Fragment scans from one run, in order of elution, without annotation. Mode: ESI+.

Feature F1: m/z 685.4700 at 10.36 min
72.087:57
86.100:757
87.104:86
132.105:30
154.167:141
155.131:34
169.103:35
183.117:81
185.171:160
187.114:69
199.188:1000
200.189:73
201.132:648
213.166:79
215.111:109
227.184:572
228.182:49
229.128:217
230.132:35
245.192:34
267.254:95
296.205:60
297.206:55
328.197:216
329.205:38
342.211:42
396.255:32
441.286:79

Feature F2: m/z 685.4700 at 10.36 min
72.086:49
86.101:651
87.100:76
140.147:33
154.165:141
183.118:147
185.170:167
186.175:33
199.187:1000
200.191:73
201.132:666
202.132:42
213.169:80
215.110:176
227.184:542
228.184:59
229.127:104
245.195:98
253.235:44
254.240:32
267.254:73
295.251:36
296.204:80
328.198:276
329.200:49
342.220:69
395.280:96
441.282:36

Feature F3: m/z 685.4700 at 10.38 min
72.084:84
86.101:763
87.104:54
154.166:44
169.107:44
183.122:79
185.170:90
187.116:48
199.187:1000
200.192:86
201.131:497
202.131:47
213.161:79
214.169:35
215.108:108
227.184:447
228.182:47
229.126:227
245.208:41
253.235:42
267.251:96
283.183:36
325.190:43
328.197:210
329.201:34
342.209:143
395.275:86
526.377:37

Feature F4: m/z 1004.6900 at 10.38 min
86.101:882
183.118:344
197.138:248
199.186:223
209.198:248
213.165:226
227.183:369
282.183:255
283.196:332
292.239:201
296.204:521
320.231:608
328.200:309
338.242:1000
339.250:355
342.215:361
356.255:217
395.273:737
396.270:325
405.326:440
409.297:276
423.335:317
433.313:689
434.317:259
451.330:785
546.398:337
564.410:235
667.459:296

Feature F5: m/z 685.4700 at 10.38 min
72.082:29
86.101:607
87.105:33
140.150:27
141.109:33
154.165:75
169.105:29
183.119:133
185.169:124
199.187:1000
200.192:79
201.130:547
202.137:32
213.166:56
215.111:51
227.184:596
228.185:48
229.127:132
245.197:95
267.248:31
295.248:25
296.203:40
325.175:39
328.196:155
329.196:43
342.210:65
413.289:27
441.276:27

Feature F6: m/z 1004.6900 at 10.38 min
84.048:298
86.101:1000
185.172:521
199.187:443
201.132:455
209.192:523
227.185:578
255.178:354
279.181:256
282.193:322
292.238:470
296.201:505
320.233:640
324.200:255
338.240:921
395.279:550
396.266:251
405.326:736
409.296:323
433.316:831
434.318:330
437.289:331
451.334:472
508.372:273
546.405:490
645.461:249
667.461:641
668.453:258

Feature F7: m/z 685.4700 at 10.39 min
72.085:52
86.101:655
132.109:57
154.166:66
169.110:45
183.118:83
185.170:137
186.176:42
187.112:41
199.188:1000
200.194:135
201.132:587
202.133:54
213.163:59
215.115:121
227.183:649
228.186:87
229.130:148
245.190:88
267.260:63
268.255:36
282.188:83
296.208:67
297.191:65
328.200:164
342.218:182
395.291:51
396.272:47

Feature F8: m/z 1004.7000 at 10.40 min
84.049:314
86.100:951
130.054:154
183.121:150
185.171:317
199.189:197
209.199:280
213.157:161
227.185:341
282.191:156
296.203:227
320.235:310
328.195:230
328.255:153
338.244:1000
342.219:244
395.276:497
405.326:397
406.324:150
423.337:203
433.316:630
451.328:361
469.340:166
509.354:147
536.430:192
546.414:407
554.364:237
667.465:373

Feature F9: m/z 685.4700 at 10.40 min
86.101:609
87.101:36
132.107:44
143.126:33
154.166:45
155.168:34
183.121:117
184.102:35
185.170:205
187.116:33
199.188:1000
200.186:91
201.131:426
202.133:36
213.170:61
215.115:60
227.183:447
228.189:50
229.125:126
245.194:74
253.237:43
267.250:67
281.236:50
282.238:31
296.223:30
328.200:231
329.201:30
342.212:129

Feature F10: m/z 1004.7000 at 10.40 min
84.045:482
86.101:1000
154.167:297
185.172:322
197.136:260
199.187:385
201.132:374
209.198:294
227.182:641
282.192:410
296.203:376
320.232:465
325.180:441
328.197:887
338.243:939
339.251:311
356.251:381
395.277:626
405.310:324
406.329:265
416.295:290
423.329:347
433.321:831
441.282:272
451.322:455
518.406:354
564.411:275
667.454:594

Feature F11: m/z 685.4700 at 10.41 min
86.101:565
87.105:71
154.166:86
155.120:34
183.119:116
185.173:147
187.119:46
199.187:1000
200.193:75
201.130:649
202.133:71
213.168:71
215.112:90
227.185:588
228.188:68
229.127:247
245.196:89
253.240:34
267.247:64
295.247:64
296.201:45
296.243:40
297.202:51
328.199:158
342.214:170
413.277:36
441.287:62
509.335:36

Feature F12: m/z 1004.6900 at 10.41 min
86.102:660
197.142:138
199.184:282
201.130:169
209.201:280
227.184:407
250.126:129
255.183:151
279.188:125
282.191:196
296.212:308
320.233:524
324.198:125
325.187:185
328.195:191
338.245:1000
356.254:162
395.280:553
405.325:365
423.280:235
423.333:156
433.318:573
441.279:160
451.342:185
546.405:472
554.371:243
564.416:339
667.439:174

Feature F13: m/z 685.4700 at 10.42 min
72.085:42
86.101:759
87.106:74
154.164:106
169.101:55
183.119:128
185.170:99
199.187:1000
200.192:95
201.132:524
202.132:52
213.167:40
215.109:111
227.184:486
228.187:46
229.127:252
230.126:38
245.189:68
253.239:52
267.249:49
295.246:89
296.208:86
297.196:51
328.199:187
342.212:94
395.274:69
413.290:52
441.290:48

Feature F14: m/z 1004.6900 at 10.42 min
86.102:1000
183.119:210
185.170:327
197.136:180
199.188:167
201.133:248
209.198:441
227.183:417
253.239:184
267.253:219
282.189:362
292.235:253
296.209:478
320.235:673
321.237:245
328.197:195
338.238:841
342.217:264
395.277:584
396.265:194
405.324:742
409.285:283
433.320:772
441.283:176
451.328:360
546.409:288
554.372:276
667.455:179

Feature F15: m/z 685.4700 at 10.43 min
86.101:670
87.103:31
154.166:118
155.166:40
156.112:47
183.121:98
185.171:116
199.188:1000
200.189:167
201.131:562
202.134:36
215.112:96
227.184:477
228.189:82
229.128:106
245.199:86
267.253:43
282.187:55
283.172:27
295.248:75
296.204:53
297.195:27
314.227:38
326.254:28
328.195:225
342.215:100
395.272:55
396.272:29

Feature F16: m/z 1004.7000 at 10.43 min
86.101:1000
154.166:247
185.171:569
199.186:329
209.194:348
213.162:192
215.110:190
227.180:284
282.187:230
292.236:308
296.209:519
320.234:424
321.234:209
338.243:939
342.214:195
356.257:272
395.272:852
405.322:365
406.332:195
433.323:480
434.321:497
451.330:740
546.412:412
554.366:249
564.409:333
645.470:215
667.460:295
678.484:247

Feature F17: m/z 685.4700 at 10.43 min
72.083:40
86.101:545
87.106:46
154.164:52
183.121:67
185.173:170
187.115:66
199.188:1000
200.192:136
201.132:428
202.132:34
213.163:53
215.112:46
227.184:510
228.182:66
229.124:158
245.196:56
253.236:37
267.251:50
295.245:35
296.204:90
328.196:200
329.201:51
342.217:90
343.218:30
395.288:38
455.293:38
509.354:50

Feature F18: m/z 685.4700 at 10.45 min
72.085:33
86.100:610
87.105:69
154.168:78
183.119:108
185.172:204
199.187:1000
200.191:168
201.131:543
202.137:60
213.167:181
215.107:110
227.183:589
228.184:59
229.126:141
229.185:27
245.193:137
253.236:46
267.254:105
268.253:34
295.246:111
296.210:52
300.201:40
325.193:31
326.256:27
328.200:242
342.214:178
441.279:79

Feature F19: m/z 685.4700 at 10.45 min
72.087:49
86.101:820
87.105:53
132.114:32
154.162:63
185.170:225
199.188:1000
200.190:63
201.131:544
202.133:83
214.163:29
215.109:102
227.183:571
228.188:38
229.125:200
245.201:54
253.235:60
267.239:33
267.254:170
295.252:38
296.211:79
297.194:59
325.189:32
328.199:251
342.215:132
395.282:44
396.263:35
441.285:90

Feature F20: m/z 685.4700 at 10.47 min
86.100:637
154.167:39
181.032:67
183.122:138
185.172:174
191.184:27
199.188:1000
200.188:122
201.133:589
202.134:71
213.168:84
215.111:94
223.143:28
225.203:33
227.184:506
229.124:130
245.192:53
247.141:25
253.235:38
267.254:101
281.240:30
282.185:46
295.250:36
296.206:47
313.123:28
328.200:236
329.194:36
342.213:51

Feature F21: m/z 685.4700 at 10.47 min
72.086:46
86.101:634
154.164:50
155.121:40
181.034:84
183.120:72
185.170:137
199.189:1000
200.189:54
201.130:553
202.132:72
213.169:95
215.109:73
227.182:609
228.187:57
229.127:193
230.130:47
245.191:44
267.256:75
295.247:50
296.205:55
313.123:74
328.195:236
329.198:46
342.208:68
369.196:56
395.281:54
441.284:80

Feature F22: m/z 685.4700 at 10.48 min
83.056:42
86.101:627
154.168:106
181.031:143
183.118:61
185.172:145
187.118:41
199.187:1000
200.190:176
201.131:524
202.134:63
213.168:121
215.114:188
227.184:427
228.184:76
229.127:200
245.193:83
267.245:98
268.259:43
281.233:41
295.245:79
313.138:74
328.197:255
329.194:85
342.220:81
343.212:74
369.191:73
441.277:55

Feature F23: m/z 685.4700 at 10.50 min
72.083:65
86.101:542
154.164:73
169.103:53
181.034:54
183.123:63
184.121:52
185.170:177
199.188:1000
200.190:105
201.131:637
205.013:53
213.168:63
215.107:103
227.183:496
228.188:93
229.126:166
245.196:79
267.245:99
281.238:101
282.187:49
295.242:52
296.216:49
313.127:96
328.196:131
342.212:95
369.197:53
396.262:59

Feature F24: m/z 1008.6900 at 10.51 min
86.101:465
183.120:112
185.171:216
199.187:669
201.130:545
213.168:153
226.225:120
227.183:934
229.126:325
231.178:199
283.177:119
296.209:136
310.249:112
324.224:118
328.197:787
338.242:864
342.218:380
346.205:116
356.254:1000
395.279:198
396.268:110
441.283:637
451.329:335
455.315:216
469.341:536
568.411:119
582.428:206
671.455:208

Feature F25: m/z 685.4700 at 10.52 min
72.085:79
86.100:482
138.094:41
141.107:50
183.117:73
185.170:153
187.103:45
199.187:1000
200.192:213
201.131:388
213.168:87
215.111:111
227.182:409
228.192:65
229.125:33
245.193:75
246.200:44
267.248:37
296.205:85
326.254:43
328.198:209
329.199:36
342.213:95
369.186:36
391.320:33
395.275:49
441.287:60
509.336:34

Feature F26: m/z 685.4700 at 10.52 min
86.100:581
87.102:38
154.165:121
181.032:52
183.118:68
185.171:118
187.116:42
199.188:1000
200.190:68
201.130:497
213.170:65
215.112:151
227.183:510
229.128:140
245.192:103
253.229:52
267.240:67
281.225:38
283.122:50
296.201:62
328.198:274
329.197:43
342.218:43
395.254:41
396.244:37
441.274:95
441.300:55
667.179:50

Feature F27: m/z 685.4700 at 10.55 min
86.101:992
121.017:91
137.012:66
169.095:55
171.189:53
183.111:59
185.169:281
199.189:978
200.189:216
201.132:1000
213.167:50
215.114:192
227.183:601
228.188:52
229.128:322
245.190:98
247.149:71
267.252:94
295.251:64
307.183:68
313.145:49
325.185:55
328.197:245
342.215:87
394.326:53
395.279:88
455.294:60
460.404:106

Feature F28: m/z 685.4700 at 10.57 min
86.100:699
87.101:92
154.167:126
169.106:55
183.119:111
185.170:194
186.179:46
199.189:1000
200.191:117
201.129:617
202.133:67
212.092:60
213.170:133
215.111:82
227.182:733
228.185:76
229.126:259
267.257:67
281.230:57
295.249:131
296.212:68
314.230:66
328.201:139
329.201:55
342.211:96
390.086:105
413.290:62
487.278:107

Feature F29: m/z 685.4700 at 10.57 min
72.082:57
86.101:593
121.021:62
123.010:48
154.164:85
169.115:56
183.115:202
185.168:172
199.187:1000
200.192:188
201.129:665
215.106:143
227.182:753
228.182:94
229.127:183
242.303:64
245.198:56
246.190:63
247.143:47
267.252:150
295.247:67
296.199:48
300.200:88
326.259:76
328.197:355
342.217:85
407.122:81
414.283:55

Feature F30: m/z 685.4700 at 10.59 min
69.076:57
86.101:948
120.090:56
121.021:115
132.105:54
137.014:100
154.167:111
183.117:362
185.175:143
187.111:81
199.188:1000
200.194:55
201.130:764
202.140:73
213.166:96
215.109:201
227.185:544
229.127:255
245.192:236
249.970:60
297.203:105
302.288:106
325.201:57
328.202:347
396.270:116
434.289:138
469.270:179
607.182:73
